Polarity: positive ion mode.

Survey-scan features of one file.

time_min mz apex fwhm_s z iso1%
0.58 113.971 4.8e1 6 - -
0.70 640.889 3.0e2 4 - -
0.70 638.885 2.6e2 4 - -
0.70 639.893 2.2e2 4 - -
0.70 641.880 1.9e2 3 - -
0.70 225.992 1.7e2 4 - -
0.70 201.978 9.1e1 4 - -
0.70 444.832 7.3e1 3 - -
0.70 214.921 7.2e1 3 - -
0.70 147.056 5.9e1 5 - -
0.70 127.027 5.8e1 4 - -
0.70 525.908 5.8e1 3 - -
0.70 296.948 5.3e1 4 - -
0.70 555.868 4.6e1 3 - -
0.71 110.002 8.0e2 3 - -
0.71 223.992 4.5e2 5 - -
0.71 111.013 2.8e2 5 - -
0.71 200.977 2.8e2 4 - -
0.71 112.009 2.7e2 5 - -
0.71 243.023 2.6e2 3 - -
0.71 213.921 2.1e2 4 - -
0.71 382.934 2.0e2 4 - -
0.71 413.886 1.8e2 4 - -
0.71 642.876 1.7e2 3 1 57
0.71 170.071 1.6e2 4 - -
0.71 224.997 1.6e2 4 - -
0.71 670.844 1.5e2 5 - -
0.71 128.023 1.5e2 5 - -
0.71 671.842 1.5e2 4 - -
0.71 268.954 1.5e2 3 - -
0.71 151.039 1.2e2 3 - -
0.71 114.991 1.2e2 5 - -
0.71 383.937 1.2e2 4 - -
0.71 672.837 1.1e2 4 1 61
0.71 184.965 1.0e2 4 - -
0.71 183.968 1.0e2 3 - -
0.71 244.026 9.8e1 3 - -
0.71 414.889 9.5e1 3 - -
0.71 231.929 8.5e1 3 1 26
0.71 202.976 8.4e1 4 - -
0.71 410.928 8.4e1 3 - -
0.71 255.948 7.5e1 4 - -
0.71 412.927 6.8e1 4 - -
0.71 123.045 6.5e1 4 - -
0.71 386.919 6.4e1 3 - -
0.71 441.885 6.1e1 3 - -
0.71 557.867 5.3e1 3 - -
0.71 528.884 5.2e1 4 - -
0.71 610.896 5.0e1 3 - -
0.72 129.041 3.9e2 5 - -
0.72 254.948 2.0e2 4 - -
0.72 415.883 1.0e2 4 - -
0.72 245.021 8.6e1 4 - -
0.72 527.894 7.5e1 4 - -
0.72 273.981 6.7e1 4 - -
0.72 269.956 6.5e1 4 - -
0.72 112.972 6.0e1 4 - -
0.72 100.029 5.8e1 3 - -
0.72 189.102 5.6e1 3 - -
0.72 411.930 5.4e1 4 - -
0.73 140.965 2.4e2 4 - -
0.73 141.965 7.4e1 3 - -
0.73 131.044 6.9e1 3 - -
0.77 510.788 3.7e2 4 - -
0.77 594.746 1.4e2 2 - -
0.77 662.741 1.2e2 3 - -
0.77 578.778 1.0e2 3 - -
0.77 258.906 9.6e1 2 - -
0.78 274.878 8.2e2 4 - -
0.78 526.762 3.7e2 3 - -
0.78 190.917 2.9e2 4 - -
0.78 276.878 2.1e2 4 - -
0.78 358.840 1.6e2 3 - -
0.78 428.824 7.2e1 3 - -
0.78 596.747 6.0e1 3 - -
0.78 360.838 5.0e1 3 - -
0.79 208.889 3.6e2 3 - -
0.79 516.747 1.1e2 2 - -
0.79 584.731 1.0e2 2 - -
0.79 938.556 7.0e1 3 - -
0.79 846.614 6.0e1 3 - -
0.79 1078.487 5.7e1 3 - -
0.79 192.913 4.8e1 2 - -
0.79 206.886 1.4e3 3 - -
0.79 122.926 9.7e2 4 - -
0.79 292.852 7.4e2 3 - -
0.79 528.761 1.9e2 4 - -
0.79 124.927 1.9e2 3 - -
0.79 842.582 6.5e1 2 - -
0.80 196.877 7.5e1 4 - -
0.82 185.036 4.3e2 2 - -
0.83 294.858 9.9e1 3 - -
0.84 147.079 2.8e2 4 - -
0.84 184.077 1.4e2 3 - -
0.85 258.115 2.6e2 3 - -
0.85 148.061 6.0e2 3 - -
0.85 130.050 4.4e2 3 - -
0.85 104.073 1.8e2 2 - -
0.85 102.058 1.2e2 3 - -
0.87 215.022 1.2e2 4 - -
0.88 219.033 1.3e2 5 - -
0.88 203.057 1.2e2 4 - -
0.90 455.123 2.5e2 3 - -
0.90 138.055 3.7e2 3 - -
0.91 293.068 4.2e2 2 - -
0.92 263.019 4.5e2 7 - -
0.92 116.071 3.4e2 3 - -
0.92 247.045 2.5e2 2 - -
0.93 161.097 6.0e1 4 - -
0.94 365.106 1.0e3 5 1 19
0.94 543.133 7.7e2 3 1 21
0.94 382.084 6.4e2 4 - -
0.94 383.086 5.2e2 5 - -
0.94 707.223 2.3e2 4 - -
0.94 145.052 1.8e2 4 - -
0.94 1065.322 1.4e2 3 - -
0.94 361.140 1.0e2 2 - -
0.94 867.268 7.6e1 2 1 65
0.94 441.103 6.6e1 4 - -
0.94 677.187 5.3e1 3 - -
0.95 335.069 4.0e2 2 - -
0.95 127.041 2.7e2 4 - -
0.95 276.126 1.8e2 3 - -
0.95 145.053 1.8e2 4 - -
0.95 123.058 1.1e2 3 - -
0.95 163.065 1.0e2 3 - -
0.95 476.169 1.0e2 5 - -
0.95 326.120 9.0e1 3 - -
0.95 885.255 5.9e1 3 - -
0.95 1227.365 4.7e1 3 - -
0.96 348.073 7.7e2 2 1 16
0.96 723.197 2.9e2 4 - -
0.96 544.146 8.8e1 5 - -
0.96 541.141 8.3e1 3 - -
0.96 484.123 7.1e1 3 - -
0.96 558.088 6.7e1 3 - -
0.96 739.157 8.7e1 5 - -
0.96 576.104 8.7e1 3 - -
0.96 725.206 5.8e1 3 - -
0.97 396.043 7.8e1 8 - -
0.97 837.141 5.2e1 5 - -
0.98 247.047 1.2e2 5 - -
0.98 275.997 4.8e1 5 - -
0.98 157.017 4.5e1 13 - -
1.00 517.014 7.3e1 4 1 21
1.01 495.015 4.8e1 7 - -
1.01 118.089 8.1e1 5 - -
1.10 263.023 1.1e2 6 - -
1.10 247.046 6.6e1 8 - -
1.29 118.089 1.2e2 4 - -
1.30 348.072 8.5e2 2 - -
1.30 146.096 7.2e1 4 - -
1.34 185.011 1.1e2 6 - -
1.35 242.996 6.2e1 7 - -
1.42 133.037 7.4e1 5 - -
1.43 150.062 1.1e2 5 - -
1.47 462.981 5.6e1 3 - -
1.47 222.063 4.9e1 5 - -
1.48 169.015 2.5e2 3 1 14
1.48 242.995 1.5e2 3 - -
1.48 113.025 9.0e1 3 - -
1.48 143.037 7.0e1 4 - -
1.48 405.984 7.0e1 4 - -
1.49 125.028 5.2e1 4 - -
1.50 440.982 1.1e2 4 - -
1.50 215.023 9.8e1 4 - -
1.50 394.984 5.9e1 3 - -
1.51 437.978 3.9e2 3 - -
1.51 393.987 3.6e2 4 - -
1.51 438.985 3.2e2 4 - -
1.51 129.020 3.0e2 4 - -
1.51 139.005 2.5e2 4 - -
1.51 157.016 8.7e1 4 - -
1.51 337.593 8.2e1 3 2 68
1.51 175.026 6.0e1 4 - -
1.51 230.994 5.6e1 4 - -
1.51 147.033 7.7e1 5 - -
1.68 123.046 1.8e2 8 1 9
1.69 165.057 1.9e2 8 - -
1.73 322.090 8.0e1 5 - -
1.82 322.089 3.2e2 4 2 32
1.82 643.170 1.1e2 3 - -
1.83 332.139 9.3e1 3 1 22
1.83 514.136 5.8e1 4 - -
1.83 332.135 1.2e2 6 - -
1.86 229.159 5.8e1 5 - -
1.87 205.039 5.6e1 7 - -
1.88 136.079 1.6e2 4 - -
1.88 355.079 7.4e1 5 - -
1.88 130.053 6.8e1 4 - -
1.88 123.047 6.5e1 4 - -
1.88 666.073 4.6e1 3 1 53
1.89 307.081 4.6e2 3 2 31
1.89 613.161 3.7e2 3 1 27
1.89 165.056 3.1e2 4 - -
1.89 484.121 1.4e2 3 1 27
1.89 308.087 1.2e2 2 - -
1.89 355.085 7.6e1 5 - -
1.89 183.087 7.0e1 3 - -
1.89 101.026 1.0e2 2 - -
1.96 348.074 2.4e2 3 - -
1.97 132.102 3.4e2 4 - -
1.99 269.112 2.1e2 3 - -
1.99 136.063 1.7e2 2 - -
2.05 152.060 5.1e1 4 - -
2.05 152.057 4.8e1 6 - -
2.11 346.119 6.9e1 2 - -
2.13 334.169 6.9e1 3 - -
2.16 158.966 6.1e1 18 - -
2.16 229.155 6.6e1 4 - -
2.43 113.967 6.6e1 41 - -
2.46 247.134 5.6e1 3 - -
2.47 113.969 6.1e1 7 - -
2.55 120.079 5.6e2 4 - -
2.55 121.087 7.6e1 3 - -
2.55 131.054 5.6e1 3 - -
2.68 281.155 8.2e1 3 - -
2.69 158.965 6.4e1 24 - -
2.70 113.968 5.9e1 8 - -
2.71 220.121 2.8e2 3 - -
2.73 158.968 5.9e1 7 - -
2.86 219.053 1.5e2 4 - -
2.93 474.178 3.6e2 3 - -
2.93 475.187 7.4e1 3 - -
2.98 158.965 6.7e1 14 - -
3.04 298.106 6.1e1 3 - -
3.05 501.126 6.0e1 3 - -
3.08 113.967 6.7e1 76 - -
3.15 448.197 3.3e2 3 1 32
3.20 189.078 8.4e1 3 - -
3.20 205.100 2.1e2 3 - -
3.22 483.049 4.8e1 2 - -
3.26 561.242 1.3e2 3 - -
3.28 155.004 5.1e1 19 - -
3.51 158.965 7.9e1 32 1 12
3.58 436.185 5.4e1 5 - -
3.60 581.145 4.7e3 3 1 32
3.60 1162.293 9.7e1 3 - -
3.60 607.607 7.6e1 3 1 56
3.60 1215.211 6.3e1 2 - -
3.60 693.086 5.1e1 3 1 64
3.61 603.132 5.1e1 4 - -
3.62 436.177 7.2e1 6 - -
3.63 438.193 4.5e1 4 - -
3.65 177.058 4.7e1 4 - -
3.66 177.060 6.0e1 6 - -
3.66 449.113 5.8e1 4 - -
3.67 467.125 6.0e1 4 - -
3.72 128.958 4.8e1 7 - -
3.73 406.176 5.5e1 3 - -
3.78 595.167 1.9e2 4 - -
3.80 680.069 5.6e1 4 - -
3.80 681.075 5.6e1 4 - -
3.81 582.155 1.4e3 6 - -
3.81 1161.295 7.4e1 2 - -
3.81 608.113 6.0e1 5 - -
3.81 607.607 4.9e1 5 - -
3.81 580.143 1.1e2 6 - -
3.83 727.213 8.3e1 4 - -
3.84 406.170 1.2e2 9 1 21
3.86 581.146 4.4e3 7 - -
3.86 583.157 3.9e2 3 1 23
3.86 613.142 1.2e2 3 - -
3.86 563.139 9.1e1 6 - -
3.86 634.059 9.0e1 3 - -
3.86 635.066 7.4e1 3 - -
3.86 1162.292 7.2e1 5 - -
3.86 608.103 7.0e1 6 - -
3.86 603.139 4.9e1 5 - -
3.86 579.146 6.4e1 4 - -
3.88 565.149 4.5e3 3 - -
3.88 547.150 1.1e2 3 - -
3.89 566.160 1.5e3 3 1 29
3.92 610.153 1.3e2 4 - -
3.92 612.166 2.0e3 3 1 26
3.92 664.070 1.9e2 5 - -
3.92 449.114 1.3e2 5 - -
3.92 665.080 1.3e2 4 1 33
3.92 643.148 1.0e2 5 - -
3.94 609.150 5.9e1 4 - -
3.96 113.967 6.3e1 17 - -
3.99 355.075 9.5e1 5 - -
4.00 337.057 6.9e2 5 - -
4.00 595.166 3.8e2 3 1 30
4.01 338.064 1.3e2 3 - -
4.03 652.811 6.5e1 3 - -
4.06 565.151 3.8e3 3 1 30
4.06 245.190 1.0e2 3 - -
4.06 568.161 9.1e1 3 - -
4.06 618.057 5.5e1 3 - -
4.07 727.203 1.4e2 4 1 36
4.07 547.150 7.2e1 3 1 47
4.08 727.212 1.4e2 4 1 36
4.08 340.078 3.6e2 4 - -
4.08 730.054 1.1e2 4 - -
4.10 611.167 1.2e2 4 - -
4.11 448.102 5.2e1 3 - -
4.12 449.107 1.4e3 3 1 25
4.12 451.125 9.6e1 4 - -
4.16 565.142 5.4e3 2 - -
4.16 566.159 1.9e3 4 1 25
4.16 547.144 1.9e2 6 - -
4.16 1182.221 8.4e1 3 1 90
4.16 592.113 7.8e1 4 - -
4.17 618.068 8.5e1 4 1 58
4.17 664.074 5.7e1 4 - -
4.17 587.133 5.0e1 3 - -
4.19 181.054 4.6e1 4 - -
4.21 158.965 7.1e1 32 - -
4.26 235.176 1.1e3 2 - -
4.26 236.188 2.6e2 4 1 11
4.28 433.119 2.4e2 3 1 28
4.29 596.171 2.4e3 3 1 26
4.29 648.079 2.3e2 4 - -
4.29 649.080 1.7e2 4 - -
4.29 1242.233 1.4e2 2 1 93
4.29 650.094 5.3e1 3 - -
4.30 617.159 5.9e1 6 - -
4.32 338.090 8.0e1 4 - -
4.34 480.226 3.5e2 4 1 35
4.38 179.074 5.0e1 3 - -
4.39 757.198 3.8e3 3 1 36
4.39 565.159 1.6e2 3 - -
4.40 811.126 4.7e1 3 - -
4.41 787.209 2.6e3 4 1 38
4.41 626.182 2.5e3 3 1 26
4.41 679.095 1.3e2 3 1 34
4.42 482.241 2.9e2 3 1 27
4.42 678.090 1.8e2 4 - -
4.42 463.124 1.4e2 3 - -
4.42 1302.256 8.3e1 3 - -
4.46 480.225 3.1e2 4 1 26
4.52 653.143 7.7e1 3 - -
4.52 683.148 7.3e2 3 1 32
4.52 596.179 5.5e1 4 - -
4.56 433.117 2.5e2 3 - -
4.62 128.955 4.9e1 18 - -
4.63 339.075 1.5e2 3 - -
4.65 503.194 3.9e2 3 1 24
4.65 520.201 1.0e2 5 - -
4.65 323.135 8.2e1 3 - -
4.65 358.147 7.9e1 3 1 37
4.66 757.199 2.2e2 4 - -
4.66 593.153 9.5e1 4 1 28
4.68 787.205 6.9e1 3 - -
4.68 147.047 7.9e1 3 - -
4.71 463.126 2.7e2 3 1 24
4.73 449.111 2.2e2 2 1 24
4.76 111.021 4.7e1 32 - -
4.79 141.962 1.3e2 201 - -
4.80 130.970 4.6e1 26 - -
4.85 801.225 5.1e3 4 1 35
4.85 854.141 6.1e1 4 - -
4.85 147.049 4.9e1 4 - -
4.85 741.205 3.3e3 4 1 36
4.86 331.086 3.4e2 4 1 19
4.86 493.135 3.3e2 3 1 28
4.86 1595.351 4.7e1 4 - -
4.87 771.208 8.2e3 4 1 34
4.87 824.128 1.1e2 4 - -
4.87 793.187 4.6e1 4 - -
4.88 825.132 1.0e2 4 - -
4.90 655.188 2.3e2 4 1 29
4.91 347.081 7.0e1 3 - -
4.94 515.157 1.4e2 5 1 27
4.96 595.177 6.1e1 6 - -
4.98 182.193 6.8e1 3 - -
5.00 671.186 4.9e1 3 - -
5.00 595.166 4.7e1 12 1 33
5.03 639.193 8.1e2 4 1 31
5.09 577.158 4.5e2 4 1 27
5.09 578.155 1.2e2 3 - -
5.11 317.035 9.5e1 4 - -
5.12 741.203 3.4e2 3 1 45
5.12 625.179 2.0e2 4 1 47
5.15 801.220 8.7e1 4 - -
5.17 771.213 3.4e2 4 1 42
5.18 113.968 7.6e1 67 - -
5.20 128.955 5.0e1 13 - -
5.23 353.093 1.8e2 8 1 24
5.24 861.199 6.4e1 4 - -
5.25 859.192 3.5e2 3 - -
5.29 592.050 5.4e1 6 - -
5.29 493.126 3.6e3 4 - -
5.29 494.136 1.1e3 4 1 25
5.29 985.256 6.9e2 3 1 36
5.29 588.080 6.5e1 4 - -
5.30 1038.178 9.6e1 4 1 75
5.30 331.084 7.5e1 5 1 15
5.30 829.178 7.1e1 5 - -
5.31 464.129 5.1e1 3 - -
5.33 214.188 8.1e1 4 - -
5.34 113.967 7.6e1 11 - -
5.37 158.965 7.9e1 71 - -
5.46 659.209 6.5e1 4 - -
5.50 831.229 2.5e2 4 - -
5.51 493.135 3.2e2 4 1 29
5.52 720.215 1.5e2 4 - -
5.52 754.255 5.9e1 3 - -
5.52 745.207 5.4e1 3 - -
